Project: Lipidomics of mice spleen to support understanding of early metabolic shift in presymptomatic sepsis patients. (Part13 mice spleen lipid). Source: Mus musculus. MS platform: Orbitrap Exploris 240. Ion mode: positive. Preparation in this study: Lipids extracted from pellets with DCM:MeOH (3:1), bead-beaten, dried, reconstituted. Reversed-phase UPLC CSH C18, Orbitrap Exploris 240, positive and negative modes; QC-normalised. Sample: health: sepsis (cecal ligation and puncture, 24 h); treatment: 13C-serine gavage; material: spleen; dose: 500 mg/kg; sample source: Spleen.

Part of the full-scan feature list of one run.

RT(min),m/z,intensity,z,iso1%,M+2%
10.99,834.599,1.7e5,-,-,-
11.01,774.541,4.5e5,1,48,-
11.02,878.245,3.3e5,1,77,68
11.02,371.241,2.4e5,-,-,-
11.03,798.541,3.0e5,-,-,-
11.07,799.544,1.7e5,-,-,-
11.08,749.616,4.9e5,1,17,-
11.09,768.589,5.2e5,-,-,-
11.10,670.188,1.8e6,1,64,47
11.11,972.204,2.0e5,1,47,-
11.12,774.253,3.2e5,1,74,53
11.12,769.593,2.4e5,-,-,-
11.12,782.569,2.0e5,1,49,54
11.13,968.205,6.3e5,1,98,80
11.13,1072.234,4.5e5,-,-,-
11.13,1075.233,2.6e5,-,-,-
11.14,1101.266,6.6e5,1,92,-
11.16,800.617,2.3e5,1,57,-
11.18,1100.266,6.0e5,-,-,-
11.18,1073.236,4.5e5,1,89,-
11.19,1103.266,4.3e5,1,53,28
11.20,1044.204,1.8e6,1,102,99
11.20,1086.249,1.7e5,1,103,85
11.21,840.639,2.0e5,-,-,-
11.26,838.632,1.2e6,1,56,-
11.26,824.616,6.0e5,1,54,15
11.34,778.574,1.2e6,1,52,-
11.36,676.528,1.8e5,-,-,-
11.37,850.251,2.1e5,-,-,-
11.41,855.150,6.8e5,1,73,74
11.41,863.252,6.7e5,-,-,-
11.41,864.250,6.1e5,1,46,-
11.41,877.268,1.7e5,1,80,-
11.42,817.193,3.9e5,1,79,70
11.42,876.268,1.7e5,-,-,-
11.43,712.289,9.4e5,1,70,47
11.45,862.251,8.6e5,-,-,-
11.46,866.249,1.7e5,-,-,-
11.51,754.575,6.7e5,-,-,-
11.51,1058.256,1.8e5,1,103,97
11.53,772.621,1.0e6,1,51,13
11.55,755.578,3.4e5,1,31,-
11.59,984.237,6.2e5,1,92,82
11.59,864.648,2.6e5,-,-,-
11.65,822.637,3.6e5,-,-,-
11.65,774.253,2.8e5,1,77,60
11.69,823.641,1.9e5,-,-,-
11.70,702.543,1.4e6,1,45,11
11.70,1100.266,4.7e5,1,99,95
11.70,800.616,3.9e5,-,-,-
11.70,762.601,3.1e5,-,-,-
11.74,801.621,1.9e5,1,30,-
11.76,794.569,1.1e6,1,50,19
11.76,1104.265,1.6e5,-,-,-
11.77,780.590,4.2e5,1,57,11
11.79,770.570,1.6e6,1,47,14
11.79,1044.204,1.5e6,1,93,91
11.86,1072.234,3.5e5,1,89,87
11.87,734.569,1.3e6,1,38,-
11.87,760.585,9.6e5,1,48,-
11.87,924.270,7.9e5,1,82,71
11.87,782.568,7.1e5,-,-,-
11.87,758.569,6.9e5,1,63,-
11.87,786.601,5.0e5,1,42,-
11.87,850.251,4.9e5,-,-,-
11.87,810.601,4.8e5,1,53,-
11.87,851.252,4.5e5,1,74,46
11.87,776.232,3.5e5,1,68,53
11.87,784.581,3.3e5,-,-,-
11.87,732.552,3.1e5,1,43,-
11.87,808.585,2.4e5,-,-,-
11.87,1072.305,2.2e5,1,95,-
11.87,488.301,1.8e5,-,-,-
11.87,768.553,1.7e5,-,-,-
11.92,858.493,1.7e5,1,55,-
11.94,774.540,7.0e5,1,47,16
11.95,796.523,2.2e5,-,-,-
11.95,790.508,2.0e5,1,53,-
11.97,812.616,1.8e5,-,-,-
12.01,788.269,4.3e5,1,75,60
12.05,772.621,8.7e5,1,48,13
12.05,785.653,8.5e5,1,44,17
12.06,779.578,7.2e5,-,-,-
12.06,864.648,2.4e5,1,55,22
12.08,782.569,3.8e5,1,49,-
12.09,778.575,1.4e6,-,-,-
12.09,1012.268,1.3e6,1,91,73
12.09,1041.298,4.8e5,1,85,52
12.09,704.559,3.0e5,1,42,-
12.10,728.560,3.2e5,-,-,-
12.10,848.654,1.6e5,1,55,-
12.11,1026.282,4.0e5,1,91,83
12.12,1040.298,4.8e5,-,-,-
12.12,1005.167,3.3e5,1,95,90
12.13,784.582,4.8e5,-,-,-
12.13,912.236,2.8e5,-,-,-
12.14,908.239,1.2e6,1,90,72
12.14,1008.166,1.8e5,-,-,-
12.17,785.587,2.2e5,-,-,-
12.20,1102.265,6.6e5,-,-,-
12.22,1044.203,1.6e6,1,100,93
12.22,1072.234,3.2e5,1,84,-
12.23,1101.266,6.8e5,-,-,-
12.23,1100.266,6.1e5,-,-,-
12.23,1103.265,3.9e5,1,62,28
12.23,1075.234,1.8e5,1,61,-
12.25,689.200,2.6e5,1,44,-
12.26,610.221,9.6e5,1,59,-
12.26,740.265,5.7e5,-,-,-
12.26,742.264,3.5e5,1,62,36
12.26,613.219,1.8e5,1,45,-
12.28,1074.234,2.8e5,-,-,-
12.28,1190.316,1.9e5,1,118,-
12.30,741.266,4.4e5,-,-,-
12.30,612.219,4.1e5,-,-,-
12.30,1134.254,3.6e5,1,100,103
12.36,836.257,1.9e5,-,-,-
12.40,835.259,2.3e5,-,-,-
12.44,834.259,2.9e5,-,-,-
12.49,634.541,3.3e5,1,38,-
12.51,728.559,6.2e5,1,48,18
12.51,833.651,3.4e5,-,-,-
12.51,811.593,1.8e5,-,-,-
12.52,668.263,7.7e5,1,64,42
12.52,934.333,5.4e5,1,75,-
12.52,755.579,5.0e5,1,28,-
12.52,938.284,2.7e5,1,86,61
12.53,948.361,1.2e6,1,88,83
12.54,810.599,4.1e5,1,43,-
12.54,815.213,2.3e5,-,-,-
12.55,754.575,1.1e6,-,-,-
12.55,936.337,3.3e5,1,55,-
12.55,1073.237,3.3e5,1,93,38
12.55,919.310,3.0e5,-,-,-
12.55,1072.236,2.9e5,-,-,-
12.55,355.070,2.6e5,-,-,-
12.55,203.086,2.6e5,-,-,-
12.55,1104.263,2.5e5,-,-,-
12.55,639.496,2.1e5,1,61,-
12.55,906.314,1.8e5,1,62,41
12.56,1100.266,5.4e5,1,88,85
12.56,933.324,3.9e5,-,-,-
12.56,834.655,1.9e5,1,32,-
12.57,202.078,1.1e6,1,16,-
12.57,951.359,5.1e5,1,49,23
12.57,786.656,3.9e5,-,-,-
12.58,299.062,2.9e5,1,21,-
12.59,1103.266,2.8e5,-,-,-
12.61,914.231,2.1e5,-,-,-
12.63,785.654,6.4e5,-,-,-
12.65,964.301,6.6e5,1,86,95
12.67,780.591,2.5e5,1,60,-
12.74,992.185,1.7e5,-,-,-
12.75,1027.284,6.8e5,-,-,-
12.75,990.188,1.9e5,-,-,-
12.76,1029.283,3.8e5,1,54,-
12.77,818.279,7.5e5,1,74,56
12.77,1007.166,4.0e5,1,61,-
12.78,742.196,5.3e5,1,75,40
12.78,1045.297,3.6e5,1,43,19
12.78,991.184,2.6e5,-,-,-
12.79,1016.266,4.7e5,-,-,-
12.79,990.238,2.8e5,1,20,-
12.80,1012.268,1.8e6,1,93,-
12.80,818.565,2.9e5,1,50,-
12.81,741.195,7.5e5,-,-,-
12.81,718.295,3.6e5,-,-,-
12.82,665.537,1.7e5,1,48,-
12.83,798.592,6.4e5,1,26,-
12.91,566.551,5.6e5,1,42,14
12.91,548.540,3.0e5,1,44,11
12.91,588.533,2.4e5,1,50,13
12.92,639.640,2.0e5,1,56,20
12.99,864.648,6.3e5,1,55,-
13.00,838.633,5.3e5,1,66,-
13.03,1013.269,1.8e6,1,94,54
13.03,1017.266,2.5e5,1,44,-
13.05,1005.166,7.1e5,1,91,91
13.05,989.188,4.1e5,-,-,-
13.05,970.209,2.8e5,-,-,-
13.06,1026.283,9.6e5,1,99,84
13.06,990.185,5.4e5,1,96,62
13.06,968.210,4.1e5,-,-,-
13.06,720.556,2.8e5,1,53,-
13.07,1016.266,5.9e5,-,-,-
13.07,1073.236,4.5e5,1,95,56
13.07,967.211,3.9e5,-,-,-
13.07,730.575,2.4e5,1,40,-
13.08,1072.234,4.0e5,-,-,-
13.08,816.639,2.8e5,-,-,-
13.08,1049.208,2.8e5,-,-,-
13.08,1086.249,2.2e5,-,-,-
13.09,908.238,1.1e6,1,86,79
13.09,510.524,1.9e5,-,-,-
13.09,701.526,1.6e5,-,-,-
13.10,731.036,2.0e5,-,-,-
13.11,610.541,9.7e5,1,39,-
13.11,615.496,7.2e5,1,42,-
13.11,1164.285,2.6e5,-,-,-
13.11,748.544,1.8e5,-,-,-
